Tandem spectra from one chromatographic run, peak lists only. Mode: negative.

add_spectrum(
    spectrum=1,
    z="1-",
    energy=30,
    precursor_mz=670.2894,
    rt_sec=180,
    peaks=[(174.956, 999), (146.961, 513), (279.233, 122), (405.370, 83), (476.278, 73), (151.168, 72), (247.903, 68), (120.951, 63), (184.926, 58), (115.029, 58)]
)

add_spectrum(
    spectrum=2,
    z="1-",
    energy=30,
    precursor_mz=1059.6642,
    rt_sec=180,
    peaks=[(279.233, 999), (255.233, 917), (504.309, 326), (480.309, 322), (642.263, 256), (678.179, 243), (493.215, 223), (576.048, 218), (256.104, 208), (454.473, 207), (581.070, 205), (112.150, 194)]
)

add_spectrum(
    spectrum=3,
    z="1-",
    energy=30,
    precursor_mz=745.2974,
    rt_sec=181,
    peaks=[(112.985, 999), (413.487, 101), (180.973, 99), (658.467, 99), (409.207, 96), (562.892, 95), (138.068, 94), (375.306, 92), (341.932, 90), (409.180, 90), (322.733, 89), (124.137, 87), (254.286, 86), (232.963, 83), (181.836, 82), (115.949, 80), (96.945, 78)]
)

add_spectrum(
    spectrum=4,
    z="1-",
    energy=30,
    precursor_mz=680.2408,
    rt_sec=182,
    peaks=[(279.233, 999), (476.278, 526), (544.264, 139), (131.967, 88), (565.416, 82), (208.267, 78), (498.468, 78), (146.123, 73), (274.953, 72)]
)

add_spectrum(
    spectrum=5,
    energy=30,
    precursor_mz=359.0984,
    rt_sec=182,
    peaks=[(173.486, 999), (151.040, 706), (120.761, 193), (77.776, 182), (230.783, 177), (252.674, 169), (323.551, 168), (165.534, 160), (231.356, 152), (119.649, 151), (127.384, 142)]
)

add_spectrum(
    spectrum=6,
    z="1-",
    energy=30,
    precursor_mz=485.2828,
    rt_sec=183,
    peaks=[(485.283, 999)]
)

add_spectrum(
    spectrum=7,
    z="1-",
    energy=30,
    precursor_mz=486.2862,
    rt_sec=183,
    peaks=[(486.286, 999), (98.012, 7), (284.340, 7), (220.753, 7), (321.062, 6), (372.380, 6)]
)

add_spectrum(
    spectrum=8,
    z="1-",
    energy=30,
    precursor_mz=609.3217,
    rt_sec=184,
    peaks=[(112.985, 999), (486.286, 69), (255.233, 55), (532.132, 46), (80.887, 46)]
)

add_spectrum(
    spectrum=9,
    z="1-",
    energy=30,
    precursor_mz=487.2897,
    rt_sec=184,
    peaks=[(487.289, 999), (457.284, 42), (360.383, 39), (104.018, 39), (163.200, 36), (85.945, 36), (322.689, 33)]
)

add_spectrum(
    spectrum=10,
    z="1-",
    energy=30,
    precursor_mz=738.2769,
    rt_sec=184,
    peaks=[(174.956, 999), (148.831, 303), (148.843, 150), (148.814, 103), (146.961, 85), (122.011, 69), (678.089, 62), (411.115, 62)]
)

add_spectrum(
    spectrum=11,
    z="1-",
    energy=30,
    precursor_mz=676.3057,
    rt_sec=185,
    peaks=[(112.985, 999), (255.233, 52), (180.973, 42)]
)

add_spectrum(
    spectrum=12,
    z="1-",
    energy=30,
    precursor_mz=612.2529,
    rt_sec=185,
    peaks=[(279.233, 999), (476.279, 285), (152.996, 109), (544.265, 85), (408.294, 48), (408.831, 45)]
)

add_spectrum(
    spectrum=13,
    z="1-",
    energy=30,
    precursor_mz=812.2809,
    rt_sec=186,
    peaks=[(112.985, 999), (180.973, 217), (248.961, 116), (406.314, 95), (238.761, 83), (305.868, 83), (406.347, 79)]
)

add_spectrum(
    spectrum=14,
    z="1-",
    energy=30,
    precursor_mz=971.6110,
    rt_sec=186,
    peaks=[(279.233, 999), (148.832, 874), (476.278, 256), (581.438, 170), (520.677, 142), (77.976, 138)]
)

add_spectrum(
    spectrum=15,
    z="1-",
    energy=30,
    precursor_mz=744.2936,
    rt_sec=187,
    peaks=[(112.985, 999), (180.973, 110), (339.703, 44), (584.929, 43), (315.928, 43), (578.201, 42), (292.095, 40)]
)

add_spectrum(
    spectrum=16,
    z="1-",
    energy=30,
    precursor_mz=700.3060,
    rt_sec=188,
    peaks=[(112.986, 999), (132.971, 144), (406.468, 131), (404.040, 127), (406.432, 127), (314.750, 125), (102.071, 121), (371.848, 111)]
)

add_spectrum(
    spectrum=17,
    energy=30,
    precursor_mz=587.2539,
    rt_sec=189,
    peaks=[(383.291, 999), (365.280, 50)]
)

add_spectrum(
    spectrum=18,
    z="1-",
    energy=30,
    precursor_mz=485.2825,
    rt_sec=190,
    peaks=[(485.283, 999), (173.490, 15)]
)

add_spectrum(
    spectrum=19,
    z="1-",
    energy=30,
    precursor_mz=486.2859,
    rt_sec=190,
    peaks=[(486.286, 999), (157.902, 9), (200.918, 9), (406.068, 9), (293.926, 8), (140.955, 8)]
)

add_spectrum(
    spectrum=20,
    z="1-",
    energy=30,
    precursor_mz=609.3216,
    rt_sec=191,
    peaks=[(112.985, 999), (486.286, 292), (606.052, 113), (408.742, 110), (187.147, 107), (373.870, 107), (241.970, 101), (516.708, 100), (247.969, 93)]
)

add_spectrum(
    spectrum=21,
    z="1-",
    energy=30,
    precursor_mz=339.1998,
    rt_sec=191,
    peaks=[(339.200, 999), (183.012, 23), (105.005, 16), (208.814, 16), (295.263, 15), (240.914, 15), (295.337, 15)]
)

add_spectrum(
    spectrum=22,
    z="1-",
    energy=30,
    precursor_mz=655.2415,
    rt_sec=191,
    peaks=[(383.292, 999), (473.262, 177), (584.237, 75), (640.995, 70), (235.859, 67), (112.985, 67), (222.066, 63), (213.044, 56), (127.849, 52)]
)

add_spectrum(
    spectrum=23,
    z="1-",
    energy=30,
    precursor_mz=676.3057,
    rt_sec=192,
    peaks=[(112.985, 999), (97.902, 81), (313.142, 65), (271.302, 64), (200.845, 62), (245.139, 60), (544.895, 60)]
)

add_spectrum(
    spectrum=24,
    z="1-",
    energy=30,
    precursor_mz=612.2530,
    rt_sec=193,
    peaks=[(279.233, 999), (476.278, 415), (281.248, 351), (544.265, 223), (152.995, 115), (214.179, 99), (366.165, 98), (287.144, 92), (250.183, 92)]
)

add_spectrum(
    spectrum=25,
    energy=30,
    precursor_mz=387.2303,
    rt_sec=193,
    peaks=[(89.024, 999), (341.109, 559), (261.203, 519), (292.686, 462), (299.033, 445), (385.300, 428), (116.097, 408)]
)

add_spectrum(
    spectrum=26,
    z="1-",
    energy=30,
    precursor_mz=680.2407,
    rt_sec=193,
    peaks=[(279.233, 999), (476.279, 523), (302.273, 304), (158.978, 296), (544.264, 278), (579.862, 274), (410.788, 245), (140.160, 243)]
)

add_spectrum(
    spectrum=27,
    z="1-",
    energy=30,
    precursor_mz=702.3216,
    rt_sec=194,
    peaks=[(112.985, 999)]
)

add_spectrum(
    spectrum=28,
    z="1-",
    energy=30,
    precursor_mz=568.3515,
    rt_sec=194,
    peaks=[(283.255, 999), (282.252, 954), (281.249, 867), (508.332, 201)]
)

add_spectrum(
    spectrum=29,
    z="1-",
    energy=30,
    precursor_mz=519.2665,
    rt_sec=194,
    peaks=[(383.292, 999), (383.317, 74), (110.067, 42), (513.038, 41)]
)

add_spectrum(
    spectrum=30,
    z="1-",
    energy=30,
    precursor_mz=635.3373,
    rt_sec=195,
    peaks=[(112.985, 999), (113.989, 71), (282.252, 44)]
)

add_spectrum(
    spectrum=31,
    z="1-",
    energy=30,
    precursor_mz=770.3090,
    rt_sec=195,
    peaks=[(112.985, 999), (180.973, 122)]
)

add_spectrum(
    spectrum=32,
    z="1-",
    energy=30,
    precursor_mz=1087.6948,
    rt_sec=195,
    peaks=[(281.249, 999), (506.325, 437)]
)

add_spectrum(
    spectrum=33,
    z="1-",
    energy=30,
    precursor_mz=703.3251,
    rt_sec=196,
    peaks=[(112.985, 999), (113.989, 92), (282.251, 45)]
)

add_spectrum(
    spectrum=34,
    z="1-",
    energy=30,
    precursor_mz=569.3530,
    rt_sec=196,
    peaks=[(282.252, 999), (283.255, 611), (284.258, 440), (281.249, 433), (509.333, 131), (507.329, 48)]
)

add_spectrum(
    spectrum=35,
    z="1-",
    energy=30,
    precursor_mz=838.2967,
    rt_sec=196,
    peaks=[(112.986, 999), (248.961, 205), (180.973, 191), (740.863, 131), (256.756, 122), (592.383, 120), (419.432, 115), (85.016, 114), (830.794, 108), (712.173, 106), (119.015, 105), (139.962, 102), (139.008, 100), (533.208, 100)]
)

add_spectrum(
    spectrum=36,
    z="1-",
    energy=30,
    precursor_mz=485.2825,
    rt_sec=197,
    peaks=[(485.283, 999), (135.118, 6), (211.929, 5), (125.845, 5)]
)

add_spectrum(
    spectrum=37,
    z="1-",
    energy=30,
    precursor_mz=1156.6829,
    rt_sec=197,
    peaks=[(112.985, 999), (281.248, 279), (282.252, 200), (273.104, 139), (238.227, 131), (581.799, 126), (793.102, 126)]
)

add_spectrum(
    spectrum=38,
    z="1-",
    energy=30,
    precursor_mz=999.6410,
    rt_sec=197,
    peaks=[(281.249, 999), (478.294, 150)]
)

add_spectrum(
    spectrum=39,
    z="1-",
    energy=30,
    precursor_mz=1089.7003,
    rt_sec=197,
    peaks=[(281.248, 999), (282.252, 699), (507.328, 424), (506.324, 344), (508.330, 260), (283.256, 184), (1036.129, 66), (938.333, 61), (253.158, 59), (472.700, 57), (502.332, 53), (317.391, 51), (288.789, 47)]
)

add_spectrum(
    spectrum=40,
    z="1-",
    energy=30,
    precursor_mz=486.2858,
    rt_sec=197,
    peaks=[(486.286, 999), (376.693, 19), (258.721, 18), (274.859, 17), (286.046, 17), (158.939, 16), (137.059, 16), (156.912, 15), (351.897, 15), (103.875, 14)]
)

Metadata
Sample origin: Helicoverpa armigera
MS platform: Thermo Fusion Tribrid Orbitrap
Study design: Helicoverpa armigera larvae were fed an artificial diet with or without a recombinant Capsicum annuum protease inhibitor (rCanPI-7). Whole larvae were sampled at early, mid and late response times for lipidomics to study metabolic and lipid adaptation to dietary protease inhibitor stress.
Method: negative mode
Material: whole larvae
Medium: artificial diet
Time: early response (0.5-6 h)
Treatment: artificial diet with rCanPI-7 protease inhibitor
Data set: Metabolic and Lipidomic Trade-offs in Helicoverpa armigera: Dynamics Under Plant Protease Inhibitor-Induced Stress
